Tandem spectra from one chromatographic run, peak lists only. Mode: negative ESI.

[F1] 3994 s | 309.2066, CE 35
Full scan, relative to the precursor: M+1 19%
• 171.055=0.15
• 183.022=0.17
• 221.108=0.03
• 229.069=0.35
• 237.149=0.04
• 239.199=0.24
• 251.149=0.11
• 265.140=0.05
• 273.242=0.04
• 291.241=1.00

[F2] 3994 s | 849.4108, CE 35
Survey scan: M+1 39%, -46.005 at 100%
• 535.193=0.34
• 539.622=0.82
• 555.730=0.26
• 641.922=0.29
• 723.477=0.22
• 731.611=0.37
• 733.632=0.30
• 766.382=0.36
• 783.514=0.22
• 796.242=1.00
• 803.461=0.66
• 806.330=0.23
• 826.505=0.56
• 831.190=0.84

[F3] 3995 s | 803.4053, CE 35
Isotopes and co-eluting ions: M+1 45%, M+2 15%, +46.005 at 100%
• 591.242=0.06
• 592.248=0.03
• 758.717=0.07
• 785.550=0.07
• 786.576=1.00

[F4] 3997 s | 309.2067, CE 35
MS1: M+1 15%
• 171.102=0.16
• 183.131=0.17
• 229.171=0.21
• 239.203=0.21
• 249.229=0.04
• 251.227=0.12
• 265.188=0.06
• 273.344=0.05
• 291.248=1.00

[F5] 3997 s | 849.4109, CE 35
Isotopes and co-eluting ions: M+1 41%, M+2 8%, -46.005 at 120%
• 432.178=0.68
• 451.413=1.00
• 547.326=0.34
• 557.099=0.46
• 593.565=0.43
• 594.380=0.42
• 673.653=0.41
• 735.721=0.39
• 764.124=0.84
• 786.592=0.87
• 806.121=0.53
• 822.985=0.32
• 828.384=0.86
• 841.648=0.47

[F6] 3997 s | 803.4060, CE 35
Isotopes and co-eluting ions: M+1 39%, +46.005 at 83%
• 272.786=0.04
• 406.313=0.03
• 591.526=0.05
• 592.256=0.07
• 760.924=0.03
• 783.130=0.05
• 785.539=0.16
• 786.562=1.00

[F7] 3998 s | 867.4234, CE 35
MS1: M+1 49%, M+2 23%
• 417.665=0.15
• 691.469=0.17
• 734.120=0.17
• 747.956=0.30
• 779.369=0.15
• 780.975=0.24
• 782.724=0.47
• 785.328=0.36
• 804.629=0.74
• 821.778=0.29
• 823.436=1.00
• 827.083=0.21
• 835.858=0.52
• 849.152=0.57

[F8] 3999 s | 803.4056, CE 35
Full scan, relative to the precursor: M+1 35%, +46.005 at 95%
• 624.205=0.03
• 760.384=0.03
• 771.953=0.03
• 786.493=1.00

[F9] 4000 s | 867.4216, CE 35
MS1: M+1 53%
• 563.406=0.23
• 605.546=0.42
• 743.543=0.21
• 765.726=0.25
• 777.433=0.31
• 779.398=0.39
• 790.218=0.20
• 820.659=0.24
• 821.352=0.34
• 823.264=0.25
• 832.336=1.00
• 835.748=0.44
• 848.914=0.57
• 849.726=0.17

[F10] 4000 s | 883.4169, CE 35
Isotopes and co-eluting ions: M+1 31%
• 362.298=0.25
• 453.115=0.64
• 468.695=0.19
• 591.497=0.16
• 664.330=0.15
• 779.022=0.14
• 794.933=0.22
• 795.731=0.17
• 820.366=0.31
• 821.085=0.59
• 837.011=0.70
• 839.373=1.00
• 855.609=0.38
• 865.017=0.46

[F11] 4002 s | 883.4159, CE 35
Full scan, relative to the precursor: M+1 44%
• 309.196=0.40
• 455.377=0.28
• 554.047=0.17
• 657.239=0.41
• 689.667=0.37
• 769.676=0.18
• 815.020=0.16
• 823.641=0.28
• 837.197=0.20
• 839.428=1.00
• 841.906=0.25
• 850.562=0.27
• 865.100=0.68
• 869.867=0.35

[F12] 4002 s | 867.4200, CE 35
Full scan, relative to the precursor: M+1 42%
• 439.178=0.41
• 477.407=0.26
• 545.455=0.41
• 613.203=0.28
• 625.378=0.16
• 636.274=0.16
• 648.497=0.68
• 703.166=0.27
• 777.331=0.24
• 805.863=0.31
• 820.468=0.37
• 823.499=0.54
• 835.606=0.37
• 849.448=1.00

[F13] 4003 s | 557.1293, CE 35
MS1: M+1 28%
• 349.135=0.04
• 445.534=0.03
• 462.499=0.05
• 471.335=0.04
• 472.104=0.04
• 511.573=0.03
• 513.109=0.10
• 514.201=1.00
• 542.959=0.03

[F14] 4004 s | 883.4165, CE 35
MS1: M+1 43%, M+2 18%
• 297.151=0.20
• 373.447=0.15
• 544.855=0.16
• 563.145=0.34
• 569.540=0.18
• 707.777=0.27
• 745.383=0.28
• 765.603=0.30
• 837.482=1.00
• 839.493=0.66
• 847.579=0.18
• 851.685=0.47
• 862.011=0.29
• 865.437=0.23

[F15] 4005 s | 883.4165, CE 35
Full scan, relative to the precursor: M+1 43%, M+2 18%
• 562.539=0.23
• 563.398=0.23
• 564.432=0.46
• 601.436=0.23
• 627.775=0.66
• 721.445=0.32
• 760.333=0.18
• 794.405=0.22
• 821.035=0.66
• 838.314=0.79
• 840.820=1.00
• 848.312=0.28
• 866.426=0.77
• 868.188=0.29

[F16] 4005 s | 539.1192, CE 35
• 279.171=0.38
• 307.322=0.20
• 331.064=0.25
• 431.268=0.48
• 467.362=0.21
• 477.442=0.30
• 479.567=0.21
• 493.311=0.75
• 495.030=0.72
• 504.186=0.25
• 520.499=1.00
• 521.431=0.77
• 524.340=0.24
• 525.820=0.38

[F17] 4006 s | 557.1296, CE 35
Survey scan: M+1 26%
• 472.271=0.04
• 493.224=0.03
• 511.614=0.04
• 513.591=0.20
• 514.327=1.00
• 540.153=0.04

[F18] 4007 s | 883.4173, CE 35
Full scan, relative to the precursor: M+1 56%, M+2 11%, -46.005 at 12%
• 484.901=0.39
• 545.404=0.50
• 720.222=0.44
• 721.652=0.23
• 731.811=0.32
• 743.738=0.27
• 761.641=0.16
• 822.098=0.16
• 838.169=0.20
• 840.272=1.00
• 856.843=0.22
• 861.805=0.50
• 865.266=0.34
• 866.650=0.26

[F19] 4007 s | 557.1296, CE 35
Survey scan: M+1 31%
• 313.375=0.06
• 350.190=0.04
• 447.206=0.03
• 470.513=0.03
• 472.379=0.07
• 488.584=0.03
• 512.441=0.04
• 513.187=0.07
• 514.258=1.00
• 525.383=0.07

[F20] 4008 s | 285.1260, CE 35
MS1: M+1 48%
• 223.243=0.03
• 225.205=0.04
• 227.189=0.03
• 239.193=0.06
• 241.243=0.27
• 249.054=0.07
• 253.076=0.08
• 257.067=0.06
• 267.132=1.00
• 269.200=0.09

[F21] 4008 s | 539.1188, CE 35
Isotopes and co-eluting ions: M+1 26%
• 344.428=0.42
• 405.225=0.40
• 431.179=0.73
• 443.227=0.43
• 451.731=0.65
• 457.498=0.74
• 461.453=0.36
• 463.436=0.69
• 493.350=0.59
• 494.655=0.73
• 507.396=1.00
• 520.481=0.96
• 521.304=0.95
• 529.983=0.72

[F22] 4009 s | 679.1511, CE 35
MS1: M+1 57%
• 308.783=0.03
• 603.428=0.04
• 616.727=0.04
• 617.526=0.03
• 632.789=0.08
• 635.177=1.00
• 647.433=0.07
• 655.841=0.05
• 660.434=0.03
• 661.418=0.10

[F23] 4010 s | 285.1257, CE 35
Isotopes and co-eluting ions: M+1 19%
• 200.953=0.04
• 217.117=0.05
• 223.246=0.09
• 225.157=0.05
• 239.013=0.14
• 241.256=0.24
• 249.297=0.05
• 252.943=0.09
• 257.154=0.11
• 267.105=1.00
• 269.303=0.06

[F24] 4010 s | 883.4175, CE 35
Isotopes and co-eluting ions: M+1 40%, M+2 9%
• 432.427=0.40
• 445.997=0.33
• 555.811=0.17
• 574.226=0.31
• 684.314=0.58
• 691.307=0.14
• 733.301=0.37
• 757.196=0.17
• 787.374=0.24
• 793.736=0.41
• 810.922=0.32
• 838.487=1.00
• 848.156=0.30
• 864.988=0.38

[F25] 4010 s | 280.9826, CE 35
• 129.071=0.06
• 199.093=0.05
• 201.060=0.08
• 207.168=0.05
• 211.199=0.10
• 235.078=1.00
• 235.822=0.14
• 237.084=0.94
• 245.275=0.07
• 250.844=0.06
• 253.154=0.25
• 263.054=0.87
• 265.237=0.50
• 273.028=0.07

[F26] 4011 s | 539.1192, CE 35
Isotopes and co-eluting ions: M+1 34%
• 231.212=0.27
• 289.275=0.26
• 431.144=0.74
• 463.360=0.21
• 471.398=0.22
• 476.126=0.34
• 478.164=0.35
• 493.368=0.88
• 495.288=0.68
• 506.750=0.45
• 507.510=0.22
• 518.081=0.25
• 520.595=1.00
• 521.509=0.79

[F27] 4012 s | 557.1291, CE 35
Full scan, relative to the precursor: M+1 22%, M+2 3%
• 513.250=1.00

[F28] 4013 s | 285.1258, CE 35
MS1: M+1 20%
• 84.891=0.04
• 153.147=0.05
• 161.043=0.05
• 183.083=0.04
• 201.132=0.04
• 223.218=0.14
• 226.943=0.06
• 239.181=0.11
• 241.261=0.34
• 253.109=0.04
• 257.218=0.17
• 267.169=1.00
• 268.220=0.07
• 269.214=0.13

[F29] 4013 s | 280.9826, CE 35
• 154.956=0.06
• 179.216=0.08
• 180.123=0.04
• 181.100=0.04
• 187.241=0.03
• 194.903=0.04
• 198.172=0.05
• 205.059=0.03
• 224.891=0.09
• 235.011=0.66
• 236.990=0.70
• 239.004=0.12
• 263.047=0.53
• 265.192=1.00

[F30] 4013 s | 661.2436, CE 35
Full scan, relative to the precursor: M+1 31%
• 433.173=0.04
• 557.460=0.03
• 585.350=0.65
• 615.071=0.03
• 616.763=0.10
• 617.463=0.79
• 629.276=1.00
• 643.320=0.04

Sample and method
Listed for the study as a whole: Petroselinum crispum, blank sample
Mass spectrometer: LTQ-FT (Thermo Fisher Scientific)
Run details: treatment: cultivation shelf grown, 15N labeled; organism: Petroselinum crispum; tissue: shoot
Study: LC-MS analysis of parsley
Repository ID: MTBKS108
